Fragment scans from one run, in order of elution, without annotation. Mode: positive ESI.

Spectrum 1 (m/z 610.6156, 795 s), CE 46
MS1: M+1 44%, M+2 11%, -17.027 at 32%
1. 124.0488;39
2. 132.0773;31
3. 133.0842;36
4. 152.0436;43
5. 174.0875;202
6. 175.0888;58
7. 186.0853;33
8. 188.1035;42
9. 192.0977;72
10. 195.0616;328
11. 196.0642;97
12. 224.1203;33
13. 236.1245;67
14. 281.2918;167
15. 282.2747;999
16. 299.2956;52
17. 309.3211;33
18. 310.3054;976
19. 311.3083;37
20. 397.2011;31

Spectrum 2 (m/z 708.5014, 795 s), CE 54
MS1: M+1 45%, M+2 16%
1. 104.1021;47
2. 107.0470;124
3. 124.0424;42
4. 124.9957;114
5. 133.0998;101
6. 145.0131;59
7. 153.0497;67
8. 183.1269;58
9. 184.0690;531
10. 185.0753;123
11. 186.0713;185
12. 227.1944;137
13. 255.2334;61
14. 271.8766;57
15. 327.0674;86
16. 346.7970;44
17. 352.8945;55
18. 383.1340;661
19. 439.1957;999
20. 495.2578;495
21. 530.3334;69
22. 654.7186;47

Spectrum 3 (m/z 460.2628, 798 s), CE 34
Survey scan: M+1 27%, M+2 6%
1. 107.0836;105
2. 111.0423;79
3. 117.0684;32
4. 119.0828;999
5. 120.0877;119
6. 129.0513;87
7. 135.0774;334
8. 215.9149;31

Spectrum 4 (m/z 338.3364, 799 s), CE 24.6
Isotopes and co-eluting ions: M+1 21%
1. 100.0734;246
2. 107.0818;240
3. 109.0980;172
4. 111.0772;230
5. 111.1139;235
6. 114.0888;594
7. 121.0975;261
8. 135.1125;306
9. 163.1452;154
10. 177.1621;225
11. 235.1160;229
12. 255.1283;200
13. 263.0663;214
14. 281.1435;185
15. 293.1036;161
16. 294.1064;581
17. 307.0800;185
18. 308.0873;393
19. 322.1004;461
20. 323.1093;999
21. 325.0473;176
22. 325.0877;222

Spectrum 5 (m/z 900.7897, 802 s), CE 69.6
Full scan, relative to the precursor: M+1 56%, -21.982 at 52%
1. 104.1044;327
2. 107.0808;162
3. 111.1134;502
4. 123.1171;281
5. 127.1084;226
6. 133.0840;167
7. 143.0803;493
8. 146.9814;204
9. 162.9417;295
10. 184.0716;999
11. 227.1978;450
12. 228.1986;125
13. 247.1641;144
14. 256.1843;188
15. 263.2478;227
16. 263.9928;158
17. 275.9599;136
18. 320.8349;212
19. 340.3107;346
20. 420.2505;273
21. 504.4920;244
22. 575.4844;177

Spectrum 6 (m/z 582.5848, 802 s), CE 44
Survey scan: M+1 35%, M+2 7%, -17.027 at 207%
1. 281.2890;117
2. 282.2738;999

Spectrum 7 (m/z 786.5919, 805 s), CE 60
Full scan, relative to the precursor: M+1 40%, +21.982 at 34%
1. 124.9986;163
2. 184.0703;999
3. 185.0769;38

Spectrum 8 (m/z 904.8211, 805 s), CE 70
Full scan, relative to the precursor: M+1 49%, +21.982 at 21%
1. 104.1056;89
2. 107.0831;202
3. 119.9959;260
4. 121.1044;207
5. 124.9988;388
6. 135.1123;108
7. 146.9791;463
8. 184.0707;999
9. 226.0130;412
10. 226.0467;38
11. 227.1902;114
12. 235.9014;178
13. 255.2232;387
14. 264.2592;120
15. 273.9653;258
16. 359.7908;38
17. 530.3631;146
18. 577.8000;230
19. 606.8887;174
20. 743.4860;32
21. 860.4999;55

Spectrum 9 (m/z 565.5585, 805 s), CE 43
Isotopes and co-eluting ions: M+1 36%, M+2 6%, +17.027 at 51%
1. 103.0503;34
2. 107.0252;35
3. 281.2908;70
4. 282.2742;710
5. 309.3224;67
6. 310.3045;999
7. 311.3067;30

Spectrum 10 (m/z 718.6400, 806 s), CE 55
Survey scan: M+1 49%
1. 117.0650;158
2. 117.0885;130
3. 124.9985;228
4. 125.0568;107
5. 175.1433;654
6. 184.0695;999
7. 227.1949;53
8. 234.1449;182
9. 255.2289;416
10. 282.2713;73
11. 358.2005;107
12. 361.2411;200
13. 448.1713;155
14. 455.0691;44
15. 521.2792;62

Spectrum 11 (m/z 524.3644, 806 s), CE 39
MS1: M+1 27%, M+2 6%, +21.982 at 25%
1. 104.1051;939
2. 124.9978;224
3. 156.1719;149
4. 166.0594;97
5. 184.0696;999
6. 185.0718;76
7. 254.2789;84

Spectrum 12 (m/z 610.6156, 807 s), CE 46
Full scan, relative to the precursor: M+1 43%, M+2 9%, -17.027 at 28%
1. 173.1068;34
2. 174.0890;260
3. 175.0907;41
4. 195.0608;285
5. 281.2891;54
6. 282.2744;999
7. 309.3201;140
8. 310.3055;712
9. 365.1749;36
10. 366.1828;30
11. 397.2008;39

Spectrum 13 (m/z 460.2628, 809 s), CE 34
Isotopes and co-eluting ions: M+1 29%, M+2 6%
1. 105.0672;42
2. 107.0820;118
3. 111.0408;69
4. 119.0476;50
5. 119.0841;999
6. 120.0862;92
7. 129.0500;45
8. 135.0770;378
9. 146.9793;34
10. 157.0959;34
11. 215.9158;37
12. 287.1063;33
13. 324.8210;39
14. 347.1671;50
15. 458.3372;43

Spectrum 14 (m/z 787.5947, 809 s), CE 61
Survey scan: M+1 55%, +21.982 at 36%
1. 124.9977;181
2. 184.0701;999
3. 185.0739;35

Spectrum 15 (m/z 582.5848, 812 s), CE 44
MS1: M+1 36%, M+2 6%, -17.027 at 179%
1. 281.2894;144
2. 282.2740;999
3. 283.2768;68

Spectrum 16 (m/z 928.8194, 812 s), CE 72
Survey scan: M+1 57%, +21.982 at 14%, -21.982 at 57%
1. 107.0834;475
2. 121.0967;406
3. 124.9946;475
4. 133.0838;239
5. 146.9780;999
6. 153.0854;805
7. 163.0088;390
8. 182.9386;255
9. 254.8169;457
10. 259.9850;430
11. 268.8016;255
12. 296.2538;246
13. 304.8762;257
14. 338.9304;383
15. 375.8961;241
16. 418.1166;378
17. 527.3118;312
18. 566.2565;259
19. 593.1034;407
20. 677.9913;267
21. 689.4196;352
22. 840.7012;250

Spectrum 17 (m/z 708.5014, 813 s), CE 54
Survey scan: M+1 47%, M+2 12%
1. 111.0768;171
2. 119.0817;82
3. 124.1161;115
4. 124.9952;588
5. 126.0050;161
6. 135.0654;99
7. 149.1358;125
8. 159.1103;108
9. 175.1059;120
10. 184.0694;932
11. 185.0741;206
12. 219.1363;80
13. 232.8257;91
14. 275.9619;79
15. 327.0738;223
16. 337.2089;95
17. 363.1548;134
18. 383.1321;310
19. 439.1943;999
20. 495.2579;628
21. 521.2125;98
22. 551.3227;104

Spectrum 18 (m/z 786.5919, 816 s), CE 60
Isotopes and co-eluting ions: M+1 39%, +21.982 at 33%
1. 104.1032;34
2. 124.9970;181
3. 166.0578;30
4. 184.0700;999
5. 185.0731;41

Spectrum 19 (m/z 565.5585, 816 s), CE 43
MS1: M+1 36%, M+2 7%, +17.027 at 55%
1. 114.0882;35
2. 281.2888;78
3. 282.2742;999
4. 283.2781;74
5. 308.1076;31
6. 309.3173;94
7. 310.3055;859

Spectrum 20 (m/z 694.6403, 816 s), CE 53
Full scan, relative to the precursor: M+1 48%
1. 109.0999;504
2. 114.0882;160
3. 125.0585;199
4. 149.1326;481
5. 160.9738;241
6. 163.1083;555
7. 175.1427;999
8. 184.0711;689
9. 216.1781;245
10. 225.1208;253
11. 257.2148;259
12. 293.8211;183
13. 311.3002;370
14. 327.0719;458
15. 335.0497;306
16. 364.7158;277
17. 383.1603;210
18. 392.3853;94
19. 495.2566;422
20. 600.4882;286
21. 669.1043;492
22. 683.3703;143

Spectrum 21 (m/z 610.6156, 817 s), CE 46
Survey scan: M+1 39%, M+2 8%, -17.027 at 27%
1. 104.1092;32
2. 106.9457;47
3. 143.0676;34
4. 147.0779;45
5. 174.0897;159
6. 184.0671;31
7. 192.0961;39
8. 195.0618;309
9. 196.0706;39
10. 236.1238;32
11. 281.2911;66
12. 282.2736;999
13. 309.3210;139
14. 310.3049;860
15. 327.3334;35
16. 365.1752;33
17. 395.1846;37

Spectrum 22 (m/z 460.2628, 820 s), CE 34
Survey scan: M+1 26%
1. 108.0858;52
2. 111.0404;42
3. 119.0830;999
4. 120.0853;49
5. 129.0499;43
6. 131.0867;32
7. 135.0774;331
8. 164.9221;32

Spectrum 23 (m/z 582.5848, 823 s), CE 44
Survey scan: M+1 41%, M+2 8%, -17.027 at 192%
1. 281.2901;125
2. 282.2740;999
3. 283.2776;32

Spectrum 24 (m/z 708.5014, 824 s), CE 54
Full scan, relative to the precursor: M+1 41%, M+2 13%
1. 104.1049;71
2. 123.1133;92
3. 124.9331;73
4. 124.9973;92
5. 143.0336;67
6. 147.1136;123
7. 151.1443;114
8. 174.1210;76
9. 175.1106;59
10. 184.0701;999
11. 227.1896;62
12. 251.0416;122
13. 307.1002;208
14. 309.2757;66
15. 327.0736;104
16. 350.0869;75
17. 383.1325;233
18. 439.1964;561
19. 482.2041;53
20. 495.2581;718
21. 525.2744;53
22. 569.2729;45

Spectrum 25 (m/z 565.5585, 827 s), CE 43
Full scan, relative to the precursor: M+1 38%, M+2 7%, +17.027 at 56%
1. 121.0267;31
2. 132.0769;30
3. 281.2922;93
4. 282.2747;999
5. 283.2766;89
6. 309.3215;80
7. 310.3051;954
8. 311.3068;71

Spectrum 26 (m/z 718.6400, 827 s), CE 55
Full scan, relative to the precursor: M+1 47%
1. 105.0673;494
2. 109.1015;67
3. 166.0550;607
4. 169.0755;632
5. 184.0706;543
6. 209.1129;112
7. 227.1949;383
8. 235.0197;286
9. 236.8172;639
10. 293.0334;550
11. 293.0555;67
12. 316.1982;155
13. 334.8265;309
14. 365.1682;255
15. 366.0605;245
16. 400.6920;444
17. 424.1165;279
18. 434.1201;212
19. 578.1071;300
20. 652.5804;999

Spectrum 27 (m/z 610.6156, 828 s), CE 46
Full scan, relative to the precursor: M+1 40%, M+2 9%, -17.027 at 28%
1. 104.1043;58
2. 108.9451;39
3. 119.0786;37
4. 143.0649;36
5. 167.0683;59
6. 169.1549;41
7. 174.0887;211
8. 192.0508;34
9. 192.0966;53
10. 195.0622;324
11. 196.0638;70
12. 196.0774;53
13. 236.1278;44
14. 239.1114;31
15. 276.1313;32
16. 281.2889;153
17. 282.2737;999
18. 283.2768;109
19. 309.3204;99
20. 310.3051;970
21. 311.3053;68
22. 365.1821;60

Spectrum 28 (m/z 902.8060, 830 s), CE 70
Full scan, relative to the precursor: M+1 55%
1. 109.0998;139
2. 124.9906;303
3. 146.9803;374
4. 155.0121;330
5. 184.0702;999
6. 185.0692;124
7. 227.1949;230
8. 279.9987;78
9. 399.9467;223
10. 463.3155;84
11. 499.1486;147
12. 502.3189;57
13. 613.3577;181

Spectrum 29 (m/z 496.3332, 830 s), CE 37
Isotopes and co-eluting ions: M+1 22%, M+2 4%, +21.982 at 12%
1. 104.1051;644
2. 105.1071;43
3. 124.9979;78
4. 166.0600;51
5. 184.0706;999
6. 185.0728;38
7. 258.1045;37
8. 313.2693;41

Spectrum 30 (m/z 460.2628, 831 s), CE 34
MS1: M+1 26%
1. 107.0845;56
2. 119.0831;999
3. 120.0863;69
4. 133.0605;43
5. 135.0766;356

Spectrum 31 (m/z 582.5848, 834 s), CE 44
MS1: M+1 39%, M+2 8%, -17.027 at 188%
1. 281.2892;35
2. 282.2736;999
3. 299.2995;34

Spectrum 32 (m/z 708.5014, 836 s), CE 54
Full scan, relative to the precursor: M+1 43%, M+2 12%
1. 124.9964;48
2. 127.0000;93
3. 146.9673;61
4. 155.0685;41
5. 161.0921;47
6. 184.0709;609
7. 185.0729;120
8. 219.9162;34
9. 220.1738;43
10. 227.1968;60
11. 238.8785;65
12. 253.1958;35
13. 263.2351;37
14. 307.0993;44
15. 327.0743;69
16. 383.1326;376
17. 439.1951;999
18. 449.7578;58
19. 495.2108;42
20. 495.2567;592
21. 551.3148;43
22. 572.0559;44

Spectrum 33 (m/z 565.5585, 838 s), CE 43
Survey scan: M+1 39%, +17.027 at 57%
1. 104.1053;55
2. 107.9497;36
3. 281.2903;83
4. 282.2742;922
5. 283.2773;69
6. 309.3205;97
7. 310.3053;999
8. 311.3071;38

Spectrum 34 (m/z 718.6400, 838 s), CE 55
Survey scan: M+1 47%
1. 102.0525;326
2. 104.1021;346
3. 124.9984;280
4. 133.0596;434
5. 162.0716;96
6. 184.0703;999
7. 228.1988;107
8. 401.3897;150
9. 519.1861;232
10. 538.2353;281

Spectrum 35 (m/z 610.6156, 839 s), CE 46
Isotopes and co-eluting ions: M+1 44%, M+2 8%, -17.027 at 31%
1. 107.0824;33
2. 116.0582;30
3. 174.0879;162
4. 175.0947;52
5. 195.0627;236
6. 282.2743;689
7. 309.3217;72
8. 310.3054;999
9. 448.1861;38

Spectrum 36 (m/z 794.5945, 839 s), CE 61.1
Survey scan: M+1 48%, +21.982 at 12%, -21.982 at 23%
1. 104.1041;63
2. 124.9973;322
3. 163.1067;43
4. 166.0568;49
5. 184.0699;999
6. 185.0697;72
7. 186.9071;37
8. 524.6443;39
9. 545.1095;33

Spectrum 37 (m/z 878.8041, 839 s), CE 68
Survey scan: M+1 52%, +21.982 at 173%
1. 100.0803;52
2. 104.1045;48
3. 109.0997;130
4. 111.0770;108
5. 121.1016;68
6. 124.9972;55
7. 133.0843;53
8. 136.1144;106
9. 162.9418;57
10. 163.0096;82
11. 173.1277;42
12. 181.1482;54
13. 184.0698;999
14. 185.0703;47
15. 274.1274;42
16. 281.2063;42
17. 285.2247;91
18. 300.1509;67
19. 467.2443;45
20. 506.3515;60
21. 745.0347;54
22. 753.0021;76

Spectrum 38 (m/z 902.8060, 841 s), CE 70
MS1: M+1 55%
1. 106.0656;532
2. 111.0798;296
3. 111.1171;328
4. 135.1123;848
5. 146.9801;260
6. 163.0129;390
7. 184.0699;999
8. 229.2005;169
9. 242.0117;579
10. 244.0205;748
11. 263.9979;398
12. 267.9233;393
13. 278.9918;210
14. 282.0428;290
15. 313.2684;267
16. 314.9912;219
17. 460.1080;173
18. 543.2102;403
19. 596.2711;367
20. 635.6551;253
21. 662.5016;556
22. 847.0648;133

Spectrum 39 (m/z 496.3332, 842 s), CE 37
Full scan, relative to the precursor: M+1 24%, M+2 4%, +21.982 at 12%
1. 104.1051;999
2. 124.9975;195
3. 166.0590;107
4. 179.0815;36
5. 184.0698;999
6. 185.0815;34

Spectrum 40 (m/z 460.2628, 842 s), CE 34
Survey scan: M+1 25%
1. 107.0836;187
2. 111.0406;38
3. 119.0828;999
4. 120.0880;130
5. 123.1139;35
6. 129.0534;77
7. 135.0781;341
8. 136.0815;34
9. 179.0667;37
10. 186.1456;37
11. 192.0798;37

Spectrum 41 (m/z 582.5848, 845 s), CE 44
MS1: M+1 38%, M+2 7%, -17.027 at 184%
1. 281.2901;79
2. 282.2742;999
3. 283.2781;35
4. 299.3010;34

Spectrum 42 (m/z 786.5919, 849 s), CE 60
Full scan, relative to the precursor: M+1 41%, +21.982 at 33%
1. 124.9971;221
2. 184.0700;999
3. 185.0734;58

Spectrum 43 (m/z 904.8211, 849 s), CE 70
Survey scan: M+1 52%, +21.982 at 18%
1. 119.0817;258
2. 123.1122;402
3. 125.1308;336
4. 184.0695;999
5. 184.0952;55
6. 216.8892;366
7. 228.2036;228
8. 237.9868;251
9. 256.2306;86
10. 258.8188;352
11. 377.2729;316
12. 419.9579;345
13. 495.9569;355
14. 504.6801;618
15. 823.2743;83

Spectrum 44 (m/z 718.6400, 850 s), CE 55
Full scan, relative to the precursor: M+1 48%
1. 110.1016;119
2. 124.9948;680
3. 136.0965;166
4. 145.0988;187
5. 155.0074;64
6. 161.1275;205
7. 167.0843;225
8. 174.1210;292
9. 175.1023;115
10. 184.0710;999
11. 227.1958;66
12. 234.1556;192
13. 282.2804;90
14. 308.7504;245
15. 313.2696;140
16. 383.2421;164
17. 406.0852;107
18. 518.1708;42

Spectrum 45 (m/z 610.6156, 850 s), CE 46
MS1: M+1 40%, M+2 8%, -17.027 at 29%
1. 103.0536;35
2. 118.0615;36
3. 131.0674;55
4. 148.0730;32
5. 160.0695;33
6. 174.0884;321
7. 175.0928;47
8. 188.1043;31
9. 192.0988;52
10. 195.0614;241
11. 196.0641;46
12. 253.1204;37
13. 281.2895;119
14. 282.2744;999
15. 299.3009;56
16. 306.1055;39
17. 309.3215;138
18. 310.3045;922
19. 327.3299;34
20. 365.1754;32
21. 397.2079;36
22. 448.1933;56

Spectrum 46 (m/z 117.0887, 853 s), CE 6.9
1. 100.1088;734
2. 100.9317;999

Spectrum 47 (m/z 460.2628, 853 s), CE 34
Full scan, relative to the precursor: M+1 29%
1. 107.0828;151
2. 111.0427;40
3. 119.0828;999
4. 120.0853;111
5. 129.0529;60
6. 135.0771;359
7. 164.9230;70
8. 248.8755;32

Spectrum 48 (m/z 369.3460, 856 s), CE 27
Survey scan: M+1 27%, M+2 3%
1. 107.0832;286
2. 109.0985;855
3. 113.0568;394
4. 119.0827;288
5. 121.0989;464
6. 122.0577;999
7. 123.1147;617
8. 133.0968;548
9. 135.1128;340
10. 145.0969;347
11. 147.1130;916
12. 149.1295;408
13. 152.0677;663
14. 161.1289;985
15. 163.1446;370
16. 184.0384;336
17. 189.1603;194
18. 206.1131;420
19. 217.1891;260
20. 219.2080;202
21. 353.1176;329
22. 369.3453;428

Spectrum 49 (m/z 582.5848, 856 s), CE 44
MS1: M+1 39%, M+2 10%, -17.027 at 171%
1. 281.2893;78
2. 282.2739;999
3. 297.1188;32

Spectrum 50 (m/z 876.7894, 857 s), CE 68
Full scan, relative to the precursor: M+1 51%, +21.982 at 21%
1. 104.1046;211
2. 105.0676;426
3. 109.0977;748
4. 113.1325;152
5. 123.1171;182
6. 124.9967;707
7. 125.9994;193
8. 151.1503;244
9. 161.1286;190
10. 162.9097;373
11. 165.1593;322
12. 166.0595;368
13. 184.0713;999
14. 201.0981;225
15. 227.1965;207
16. 245.2188;171
17. 247.2371;290
18. 326.8135;200
19. 346.0130;202
20. 476.9826;270
21. 502.3159;151
22. 791.5481;158

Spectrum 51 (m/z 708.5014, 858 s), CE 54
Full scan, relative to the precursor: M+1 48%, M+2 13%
1. 104.1062;296
2. 150.0913;55
3. 151.0887;81
4. 184.0681;999
5. 185.0730;334
6. 202.0824;85
7. 206.9900;129
8. 207.1289;84
9. 227.1949;128
10. 242.1959;70
11. 251.0444;57
12. 255.2236;76
13. 327.0721;160
14. 334.9221;67
15. 371.2159;88
16. 383.1341;459
17. 394.2006;58
18. 437.1783;90
19. 439.1557;74
20. 439.1954;879
21. 495.2576;981
22. 551.3394;57

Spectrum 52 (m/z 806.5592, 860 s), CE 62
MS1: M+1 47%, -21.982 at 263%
1. 104.1056;58
2. 109.0965;101
3. 119.0817;69
4. 123.1123;50
5. 124.9976;151
6. 131.0827;54
7. 146.9776;301
8. 184.0690;999
9. 258.1190;46
10. 372.7406;30

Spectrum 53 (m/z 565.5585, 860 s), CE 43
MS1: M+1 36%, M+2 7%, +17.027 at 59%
1. 281.2913;43
2. 282.2737;999
3. 283.2780;54
4. 308.2852;31
5. 309.3189;105
6. 310.2761;36
7. 310.3047;633
8. 311.3116;34

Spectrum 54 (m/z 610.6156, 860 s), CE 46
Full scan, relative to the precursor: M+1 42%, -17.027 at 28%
1. 160.0714;31
2. 161.0801;43
3. 174.0902;181
4. 195.0624;245
5. 196.0629;31
6. 196.1024;32
7. 227.1109;34
8. 236.1223;42
9. 281.2887;50
10. 282.2733;922
11. 283.2769;31
12. 285.1154;31
13. 299.2967;38
14. 309.3209;108
15. 310.3053;999
16. 311.3065;40
17. 327.3301;32
18. 365.1770;41
19. 448.1855;44

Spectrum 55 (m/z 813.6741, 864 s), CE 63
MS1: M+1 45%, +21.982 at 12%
1. 124.9971;230
2. 184.0700;999
3. 185.0740;57

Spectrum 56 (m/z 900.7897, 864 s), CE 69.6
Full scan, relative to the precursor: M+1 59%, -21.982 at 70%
1. 104.1037;654
2. 107.0831;299
3. 109.0974;297
4. 125.9894;177
5. 135.1135;692
6. 143.0809;221
7. 146.9772;999
8. 154.9774;584
9. 161.1287;244
10. 162.9334;187
11. 163.0129;313
12. 164.0149;185
13. 184.0717;743
14. 228.1984;230
15. 234.9993;284
16. 443.2452;281
17. 444.2518;496
18. 478.3147;219
19. 502.3197;435
20. 585.5536;292
21. 787.4284;184
22. 821.5114;184

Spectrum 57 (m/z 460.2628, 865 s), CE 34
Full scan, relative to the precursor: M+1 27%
1. 101.0578;54
2. 107.0836;261
3. 111.0402;41
4. 117.0673;47
5. 119.0830;999
6. 120.0859;64
7. 129.0495;32
8. 135.0784;462
9. 136.0802;95
10. 189.0402;38
11. 235.0483;30
12. 284.8559;52
13. 313.0829;31
14. 375.1568;36
15. 458.3553;30

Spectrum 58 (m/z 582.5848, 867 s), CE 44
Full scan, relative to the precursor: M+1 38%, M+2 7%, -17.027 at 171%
1. 281.2905;134
2. 282.2742;999
3. 283.2779;64
4. 299.3005;31

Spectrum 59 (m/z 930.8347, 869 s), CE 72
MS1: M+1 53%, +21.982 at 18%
1. 106.9896;255
2. 107.0832;593
3. 111.1166;254
4. 121.0974;270
5. 123.0402;140
6. 124.9995;273
7. 137.0945;202
8. 137.1302;169
9. 146.9758;257
10. 183.1175;134
11. 184.0708;151
12. 227.1951;999
13. 234.9987;273
14. 248.9520;113
15. 267.9133;266
16. 273.9739;227
17. 278.9926;176
18. 422.1684;193
19. 444.2577;204
20. 459.2464;137
21. 520.8701;130
22. 751.8734;765

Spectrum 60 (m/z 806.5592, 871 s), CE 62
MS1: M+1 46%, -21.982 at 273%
1. 105.0660;33
2. 109.0998;55
3. 122.0580;63
4. 123.1133;42
5. 124.9983;268
6. 146.9782;129
7. 148.1166;74
8. 162.9418;50
9. 163.0100;33
10. 173.0565;36
11. 184.0691;999
12. 264.9957;31

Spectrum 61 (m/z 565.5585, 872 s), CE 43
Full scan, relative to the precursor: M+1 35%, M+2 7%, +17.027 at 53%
1. 104.1021;32
2. 281.2892;142
3. 282.2736;999
4. 283.2777;43
5. 309.3238;39
6. 310.3057;786
7. 311.3087;85

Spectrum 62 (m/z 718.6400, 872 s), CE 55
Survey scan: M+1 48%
1. 104.1035;772
2. 112.0721;191
3. 124.9967;999
4. 134.0915;757
5. 138.9035;892
6. 158.9821;504
7. 184.0711;983
8. 227.1949;228
9. 234.1502;467
10. 235.1581;746
11. 255.2278;843
12. 266.1077;137
13. 296.3200;517
14. 323.1096;299
15. 337.0798;333
16. 449.1450;273

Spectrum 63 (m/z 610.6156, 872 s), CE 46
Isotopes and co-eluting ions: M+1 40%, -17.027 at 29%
1. 104.1040;37
2. 124.0477;30
3. 143.0712;63
4. 161.0800;33
5. 174.0882;296
6. 184.0678;47
7. 192.0992;47
8. 195.0605;330
9. 196.0629;35
10. 204.0968;49
11. 237.1252;34
12. 281.2948;102
13. 282.2743;999
14. 283.2755;36
15. 299.3012;39
16. 310.3047;998
17. 397.2073;46
18. 398.2078;45
19. 398.2350;43

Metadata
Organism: Homo sapiens
MS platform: Agilent 6550 QTOF
Material: follicular fluid
Clinical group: unexplained infertility
Method: RPLC positive mode
Run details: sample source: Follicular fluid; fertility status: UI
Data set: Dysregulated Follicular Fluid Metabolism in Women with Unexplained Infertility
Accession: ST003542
